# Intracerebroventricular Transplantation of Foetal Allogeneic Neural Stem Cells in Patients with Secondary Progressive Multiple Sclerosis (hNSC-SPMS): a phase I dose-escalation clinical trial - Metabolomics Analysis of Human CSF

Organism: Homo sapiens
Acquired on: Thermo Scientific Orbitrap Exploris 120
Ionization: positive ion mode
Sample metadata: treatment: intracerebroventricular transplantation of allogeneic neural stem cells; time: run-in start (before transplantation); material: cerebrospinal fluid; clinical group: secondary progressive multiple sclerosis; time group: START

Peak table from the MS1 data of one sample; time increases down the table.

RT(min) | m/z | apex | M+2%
3.62 | 789.1728 | 4.2e4 | -
3.62 | 148.0869 | 3.7e4 | -
3.62 | 737.1592 | 3.4e5 | 48
3.62 | 744.8524 | 1.2e5 | -
3.62 | 352.8976 | 1.0e5 | -
3.62 | 719.4291 | 5.3e4 | -
3.62 | 790.1730 | 4.5e4 | -
3.63 | 698.4995 | 1.3e5 | 16
3.63 | 726.5309 | 6.4e4 | -
3.64 | 227.9548 | 2.1e5 | -
3.64 | 123.9645 | 7.7e4 | -
3.64 | 856.2069 | 6.4e4 | -
3.64 | 110.5219 | 4.0e4 | -
3.65 | 124.0871 | 5.0e5 | -
3.65 | 704.1934 | 5.2e5 | 44
3.65 | 669.1563 | 3.5e5 | 41
3.65 | 777.1361 | 1.1e5 | 41
3.65 | 855.2067 | 9.7e4 | -
3.65 | 760.2014 | 7.3e4 | -
3.65 | 732.2247 | 6.4e4 | 35
3.65 | 731.1308 | 4.4e4 | -
3.65 | 857.2085 | 4.3e4 | -
3.65 | 99.0555 | 4.9e5 | -
3.65 | 83.0605 | 4.1e5 | -
3.65 | 87.0918 | 2.0e5 | -
3.65 | 110.0715 | 1.4e5 | -
3.65 | 101.0712 | 1.0e5 | -
3.65 | 153.1135 | 7.3e4 | -
3.65 | 769.1152 | 6.0e4 | 53
3.65 | 95.0605 | 4.9e4 | -
3.66 | 693.1174 | 4.2e5 | 43
3.66 | 688.1619 | 1.6e5 | 58
3.67 | 691.1747 | 1.5e5 | 46
3.67 | 880.8268 | 5.0e4 | -
3.67 | 686.2188 | 1.1e5 | 41
3.67 | 945.2001 | 7.0e4 | 65
3.68 | 762.1807 | 2.5e5 | 47
3.68 | 835.1241 | 7.3e4 | 32
3.68 | 761.1041 | 6.6e4 | 27
3.69 | 767.1364 | 1.6e5 | -
3.69 | 313.2737 | 1.5e5 | -
3.69 | 179.0927 | 9.4e4 | -
3.69 | 161.0821 | 6.9e4 | -
3.69 | 155.1291 | 6.2e4 | -
3.69 | 176.1056 | 5.1e4 | -
3.69 | 789.1174 | 5.0e4 | 77
3.69 | 860.1291 | 4.8e4 | -
3.69 | 202.1087 | 4.6e4 | -
3.69 | 110.5218 | 3.7e4 | -
3.69 | 124.0871 | 4.6e5 | -
3.69 | 83.0605 | 4.0e5 | -
3.69 | 768.1362 | 1.4e5 | 22
3.69 | 101.0712 | 1.2e5 | -
3.70 | 807.1275 | 9.2e4 | 50
3.70 | 114.0735 | 6.9e4 | -
3.70 | 793.2256 | 3.9e4 | -
3.70 | 745.1538 | 1.4e5 | -
3.70 | 808.2243 | 9.5e4 | 49
3.70 | 853.1349 | 4.0e4 | -
3.70 | 727.1441 | 8.4e4 | -
3.70 | 353.2663 | 4.5e4 | -
3.71 | 87.0918 | 6.7e5 | -
3.71 | 101.0711 | 3.6e5 | -
3.71 | 95.0606 | 1.9e5 | -
3.71 | 125.0710 | 1.7e5 | -
3.71 | 82.0482 | 1.5e5 | -
3.71 | 101.1075 | 9.5e4 | -
3.71 | 118.1228 | 4.2e4 | -
3.72 | 82.0526 | 1.5e5 | -
3.72 | 301.0587 | 6.5e4 | -
3.72 | 67.0416 | 7.7e4 | -
3.73 | 535.1705 | 3.3e5 | -
3.73 | 224.0632 | 1.8e5 | -
3.73 | 415.0367 | 7.0e4 | -
3.73 | 299.0618 | 5.5e5 | -
3.73 | 429.0889 | 3.7e5 | -
3.73 | 726.1662 | 3.6e5 | 30
3.73 | 504.1078 | 2.1e5 | -
3.73 | 768.1601 | 1.8e5 | -
3.73 | 357.0669 | 1.5e5 | -
3.73 | 505.1051 | 1.2e5 | -
3.73 | 373.0806 | 6.9e4 | -
3.73 | 224.0668 | 5.8e4 | -
3.74 | 389.1119 | 5.0e5 | -
3.74 | 725.1633 | 4.7e5 | -
3.74 | 765.1590 | 2.9e5 | -
3.74 | 920.1606 | 1.7e5 | -
3.74 | 889.2326 | 1.6e5 | -
3.74 | 298.0819 | 1.5e5 | -
3.74 | 299.0792 | 1.5e5 | -
3.74 | 751.1429 | 1.5e5 | -
3.74 | 853.1714 | 1.3e5 | -
3.74 | 300.0613 | 1.1e5 | -
3.74 | 873.1548 | 9.0e4 | -
3.74 | 407.0661 | 6.7e4 | -
3.74 | 195.4222 | 5.4e4 | -
3.74 | 917.1640 | 6.3e5 | -
3.74 | 705.1927 | 5.3e5 | -
3.74 | 706.1905 | 4.8e5 | -
3.74 | 807.1652 | 4.6e5 | -
3.74 | 503.1079 | 4.3e5 | -
3.74 | 248.0590 | 3.8e5 | -
3.74 | 308.0257 | 2.7e5 | -
3.74 | 322.0777 | 2.7e5 | -
3.74 | 767.1632 | 2.1e5 | -
3.74 | 382.0446 | 1.9e5 | -
3.74 | 359.0285 | 1.8e5 | -
3.74 | 871.1586 | 1.6e5 | -
3.74 | 790.2464 | 1.5e5 | -
3.74 | 281.0515 | 1.4e5 | -
3.74 | 431.0862 | 7.3e4 | -
3.75 | 669.1565 | 6.3e5 | 31
3.75 | 374.0987 | 6.9e4 | -
3.75 | 174.1277 | 1.7e5 | -
3.75 | 170.0964 | 1.0e5 | -
3.75 | 110.5217 | 8.9e4 | -
3.76 | 919.1613 | 3.7e5 | -
3.76 | 766.1641 | 3.2e5 | -
3.76 | 808.1684 | 1.7e5 | -
3.76 | 217.1047 | 1.3e5 | -
3.76 | 872.1603 | 1.2e5 | -
3.76 | 745.1536 | 1.1e5 | -
3.76 | 88.0758 | 8.8e4 | -
3.76 | 391.1089 | 8.8e4 | -
3.76 | 229.1411 | 8.4e4 | -
3.77 | 261.1309 | 1.3e5 | -
3.77 | 383.2039 | 9.1e4 | -
3.77 | 615.1396 | 6.8e4 | -
3.77 | 536.1652 | 3.9e5 | -
3.77 | 827.2434 | 1.5e5 | -
3.77 | 367.2456 | 1.1e5 | -
3.77 | 914.8205 | 9.8e4 | -
3.77 | 656.2263 | 9.1e4 | -
3.77 | 293.2089 | 8.2e4 | -
3.78 | 707.1699 | 5.9e5 | 45
3.78 | 420.8852 | 5.4e5 | -
3.78 | 624.8477 | 3.6e5 | -
3.78 | 352.8976 | 3.5e5 | -
3.78 | 880.8257 | 3.0e5 | -
3.78 | 218.9197 | 3.0e5 | -
3.78 | 411.0938 | 2.3e5 | -
3.78 | 760.8236 | 2.2e5 | -
3.78 | 105.0425 | 1.7e5 | -
3.78 | 270.9777 | 1.7e5 | -
3.78 | 558.8571 | 1.5e5 | -
3.78 | 422.8820 | 1.4e5 | -
3.78 | 354.8947 | 1.3e5 | -
3.78 | 702.2144 | 1.2e5 | -
3.78 | 812.8393 | 1.1e5 | -
3.78 | 127.0867 | 8.6e4 | -
3.78 | 744.8527 | 4.9e5 | -
3.78 | 488.8726 | 4.8e5 | -
3.78 | 541.1212 | 4.2e5 | 31
3.78 | 804.8445 | 4.1e5 | -
3.78 | 676.8644 | 3.8e5 | -
3.78 | 556.8601 | 3.8e5 | -
3.78 | 692.8344 | 3.5e5 | -
3.78 | 872.8315 | 3.3e5 | -
3.78 | 135.0029 | 1.8e5 | -
3.78 | 948.8134 | 1.7e5 | -
3.78 | 481.8726 | 1.6e5 | -
3.78 | 961.8134 | 1.5e5 | -
3.78 | 284.9102 | 1.4e5 | -
3.78 | 891.2330 | 1.2e5 | -
3.78 | 893.8278 | 1.1e5 | -
3.78 | 80.9478 | 1.0e5 | -
3.78 | 317.9028 | 1.0e5 | -
3.78 | 353.2665 | 9.0e4 | -
3.79 | 940.8207 | 3.0e5 | -
3.79 | 974.8150 | 3.0e5 | -
3.79 | 500.9055 | 1.7e5 | -
3.79 | 84.0808 | 1.6e5 | -
3.79 | 590.2672 | 1.5e5 | -
3.79 | 249.9153 | 1.3e5 | -
3.79 | 114.0735 | 1.2e5 | -
3.79 | 818.2578 | 1.0e5 | -
3.79 | 103.9555 | 6.8e5 | -
3.79 | 88.1122 | 6.3e5 | -
3.79 | 538.1450 | 5.1e5 | -
3.79 | 213.1418 | 3.6e5 | -
3.79 | 116.1435 | 3.3e5 | -
3.79 | 105.9538 | 3.0e5 | -
3.79 | 130.1591 | 3.0e5 | -
3.79 | 413.8850 | 2.7e5 | -
3.79 | 118.1228 | 2.3e5 | -
3.79 | 165.1134 | 2.3e5 | -
3.79 | 141.1023 | 2.0e5 | -
3.79 | 150.1277 | 2.0e5 | -
3.79 | 101.0711 | 1.9e5 | -
3.79 | 289.1771 | 1.9e5 | -
3.79 | 153.1386 | 1.8e5 | -
3.79 | 242.9254 | 1.6e5 | -
3.79 | 314.2770 | 1.3e5 | -
3.79 | 84.0444 | 1.1e5 | -
3.79 | 277.9101 | 9.6e4 | -
3.79 | 86.0965 | 6.6e4 | -
3.79 | 354.9321 | 4.1e5 | -
3.79 | 649.1247 | 3.8e5 | 44
3.79 | 156.9891 | 3.2e5 | -
3.79 | 224.9885 | 2.4e5 | -
3.79 | 145.9795 | 2.0e5 | -
3.79 | 158.0964 | 1.8e5 | -
3.79 | 561.0718 | 1.2e5 | -
3.80 | 95.0439 | 6.9e5 | -
3.80 | 94.5455 | 5.0e5 | -
3.80 | 209.9460 | 4.4e5 | -
3.80 | 83.5359 | 3.5e5 | -
3.80 | 428.5799 | 3.2e5 | -
3.80 | 391.5919 | 3.2e5 | -
3.80 | 355.8763 | 2.9e5 | -
3.80 | 83.0376 | 2.5e5 | -
3.80 | 131.0333 | 2.0e5 | -
3.80 | 168.9194 | 1.9e5 | -
3.80 | 101.5090 | 6.6e5 | -
3.80 | 188.9786 | 6.1e5 | -
3.80 | 409.0645 | 6.0e5 | -
3.80 | 119.5280 | 5.6e5 | -
3.80 | 123.0405 | 5.0e5 | -
3.80 | 226.0121 | 4.7e5 | -
3.80 | 161.9696 | 4.3e5 | -
3.80 | 327.9185 | 4.0e5 | -
3.80 | 133.5300 | 3.6e5 | -
3.80 | 406.5681 | 3.5e5 | -
3.80 | 69.9937 | 3.4e5 | -
3.80 | 83.0605 | 3.4e5 | -
3.80 | 157.9885 | 3.4e5 | -
3.80 | 291.8849 | 3.3e5 | -
3.80 | 133.0329 | 3.2e5 | -
3.80 | 255.9389 | 3.1e5 | -
3.80 | 145.9544 | 3.0e5 | -
3.80 | 307.8998 | 3.0e5 | -
3.80 | 92.5036 | 2.7e5 | -
3.80 | 211.0105 | 2.5e5 | -
3.80 | 433.7993 | 2.4e5 | -
3.80 | 177.9813 | 2.1e5 | -
3.80 | 314.8499 | 2.1e5 | -
3.80 | 228.0076 | 2.0e5 | -
3.80 | 399.0799 | 1.8e5 | -
3.80 | 187.9813 | 1.7e5 | -
3.80 | 245.9558 | 1.7e5 | -
3.80 | 290.9130 | 1.3e5 | -
3.81 | 167.9864 | 6.8e5 | -
3.81 | 271.9165 | 6.3e5 | -
3.81 | 158.9861 | 5.1e5 | -
3.81 | 97.9688 | 5.1e5 | -
3.81 | 169.9773 | 4.9e5 | -
3.81 | 333.0474 | 4.8e5 | -
3.81 | 175.4918 | 4.6e5 | -
3.81 | 185.9970 | 3.9e5 | -
3.81 | 131.0217 | 3.7e5 | -
3.81 | 421.7717 | 3.6e5 | -
3.81 | 118.0294 | 3.4e5 | -
3.81 | 813.1257 | 3.3e5 | 52
3.81 | 143.9810 | 3.1e5 | -
3.81 | 304.9166 | 2.9e5 | -
3.81 | 154.4857 | 2.9e5 | -
3.81 | 409.8199 | 2.8e5 | -
3.81 | 332.9113 | 2.7e5 | -
3.81 | 67.9959 | 2.6e5 | -
3.81 | 120.0256 | 2.6e5 | -
3.81 | 208.0153 | 2.3e5 | -
3.81 | 143.9968 | 2.2e5 | -
3.81 | 303.9042 | 2.2e5 | -
3.81 | 435.3068 | 2.1e5 | -
3.81 | 326.9374 | 2.1e5 | -
3.81 | 222.0324 | 1.4e5 | -
3.81 | 121.0233 | 1.4e5 | -
3.81 | 108.0231 | 5.7e5 | -
3.81 | 91.0060 | 5.7e5 | -
3.81 | 91.0086 | 5.3e5 | -
3.81 | 175.9804 | 5.1e5 | -
3.81 | 326.9202 | 4.9e5 | -
3.81 | 89.0108 | 4.5e5 | -
3.81 | 112.5167 | 4.2e5 | -
3.81 | 122.9640 | 4.1e5 | -
3.81 | 359.8189 | 4.1e5 | -
3.81 | 420.2898 | 3.6e5 | -
3.81 | 183.9823 | 3.5e5 | -
3.81 | 142.9912 | 3.5e5 | -
3.81 | 161.9952 | 3.4e5 | -
3.81 | 78.9990 | 3.1e5 | -
3.81 | 96.5150 | 3.0e5 | -
3.81 | 113.5185 | 2.9e5 | -
3.81 | 427.2979 | 2.8e5 | -
3.81 | 130.0349 | 2.5e5 | -
3.81 | 334.0471 | 2.4e5 | -
3.81 | 120.5258 | 2.3e5 | -
3.81 | 313.9290 | 2.2e5 | -
3.81 | 70.0126 | 2.0e5 | -
3.81 | 100.9320 | 1.9e5 | -
3.81 | 206.0178 | 1.9e5 | -
3.81 | 429.5586 | 1.9e5 | -
3.81 | 113.5280 | 1.9e5 | -
3.81 | 92.0059 | 1.8e5 | -
3.81 | 206.0142 | 1.5e5 | -
3.81 | 813.6850 | 1.4e5 | -
3.81 | 213.6188 | 1.4e5 | -
3.81 | 631.1938 | 1.3e5 | -
3.81 | 163.4910 | 1.2e5 | -
3.82 | 295.8831 | 7.0e5 | -
3.82 | 102.5358 | 6.4e5 | -
3.82 | 151.9497 | 6.3e5 | -
3.82 | 213.9462 | 5.4e5 | -
3.82 | 203.0218 | 5.4e5 | -
3.82 | 117.9596 | 5.1e5 | -
3.82 | 139.0411 | 4.0e5 | -
3.82 | 248.1477 | 3.9e5 | -
3.82 | 147.9705 | 3.9e5 | -
3.82 | 246.8625 | 3.3e5 | -
3.82 | 131.0234 | 3.3e5 | -
3.82 | 338.9063 | 3.2e5 | -
3.82 | 407.7558 | 2.9e5 | -
3.82 | 115.5162 | 2.9e5 | -
3.82 | 130.9583 | 2.7e5 | -
3.82 | 300.9206 | 2.5e5 | -
3.82 | 340.9055 | 2.4e5 | -
3.82 | 591.0694 | 2.4e5 | -
3.82 | 108.0151 | 2.1e5 | -
3.82 | 155.9746 | 2.1e5 | -
3.82 | 521.1187 | 2.0e5 | -
3.82 | 224.9918 | 1.6e5 | -
3.82 | 105.5201 | 5.7e5 | -
3.82 | 296.0380 | 5.5e5 | -
3.82 | 129.5358 | 5.3e5 | -
3.82 | 107.0199 | 5.0e5 | -
3.82 | 433.2979 | 4.7e5 | -
3.82 | 153.9485 | 4.2e5 | -
3.82 | 101.0118 | 3.6e5 | -
3.82 | 117.5301 | 3.4e5 | -
3.82 | 128.9509 | 3.4e5 | -
3.82 | 168.9987 | 3.3e5 | -
3.82 | 254.6453 | 3.2e5 | -
3.82 | 108.5177 | 2.6e5 | -
3.82 | 119.5156 | 2.6e5 | -
3.82 | 297.8800 | 2.6e5 | -
3.82 | 299.8788 | 2.5e5 | -
3.82 | 95.0031 | 2.4e5 | -
3.82 | 103.0110 | 2.2e5 | -
3.82 | 121.9580 | 2.0e5 | -
3.82 | 407.3458 | 1.7e5 | -
3.82 | 129.5245 | 1.7e5 | -
3.82 | 133.0314 | 1.5e5 | -
3.82 | 69.4941 | 1.4e5 | -
3.82 | 270.1061 | 1.2e5 | -
3.83 | 200.9957 | 5.9e5 | -
3.83 | 119.0295 | 5.9e5 | -
3.83 | 188.0004 | 5.5e5 | -
3.83 | 157.9739 | 4.4e5 | -
3.83 | 164.9939 | 3.4e5 | -
3.83 | 594.1584 | 2.9e5 | -
3.83 | 77.0012 | 2.8e5 | -
3.83 | 251.9347 | 2.8e5 | -
3.83 | 115.5174 | 2.5e5 | -
3.83 | 239.2370 | 2.3e5 | -
3.83 | 196.9936 | 2.3e5 | -
3.83 | 272.9139 | 1.9e5 | -
3.83 | 213.0112 | 1.7e5 | -
3.83 | 261.8897 | 1.7e5 | -
3.83 | 484.2684 | 1.3e5 | -
3.83 | 190.0714 | 1.3e5 | -
3.83 | 164.9913 | 1.3e5 | -
3.83 | 178.9907 | 6.6e5 | -
3.83 | 172.0055 | 6.2e5 | -
3.83 | 259.0285 | 3.8e5 | -
3.83 | 407.8197 | 3.6e5 | -
3.83 | 165.9829 | 3.5e5 | -
3.83 | 300.0552 | 3.2e5 | -
3.83 | 125.5357 | 2.7e5 | -
3.83 | 96.9609 | 2.5e5 | -
3.83 | 127.9795 | 1.8e5 | -
3.83 | 101.0103 | 1.8e5 | -
3.83 | 168.9760 | 1.8e5 | -
3.83 | 152.4891 | 1.7e5 | -
3.83 | 140.9513 | 3.7e5 | -
3.83 | 201.9910 | 3.3e5 | -
3.83 | 119.5139 | 3.3e5 | -
3.83 | 161.4943 | 3.3e5 | -
3.83 | 169.0059 | 2.5e5 | -
3.83 | 234.4595 | 2.3e5 | -
3.83 | 127.9723 | 2.2e5 | -
3.83 | 140.9812 | 2.0e5 | -
3.83 | 78.5001 | 1.8e5 | -
3.83 | 129.9790 | 1.8e5 | -
3.83 | 199.9487 | 1.8e5 | -
3.83 | 456.1683 | 1.6e5 | -
3.83 | 279.5419 | 1.3e5 | -
3.84 | 125.5296 | 5.6e5 | -
3.84 | 105.0165 | 4.5e5 | -
3.84 | 137.0375 | 4.3e5 | -
3.84 | 119.5230 | 3.7e5 | -
3.84 | 117.0244 | 2.6e5 | -
3.84 | 249.9390 | 2.5e5 | -
3.84 | 96.0110 | 2.0e5 | -
3.84 | 69.4951 | 1.9e5 | -
3.84 | 702.2139 | 1.8e5 | -
3.84 | 117.0279 | 1.6e5 | -
3.84 | 595.1561 | 1.7e5 | -
3.84 | 611.1686 | 1.3e5 | -
3.84 | 106.0219 | 1.0e5 | -
3.85 | 556.1727 | 2.2e5 | -
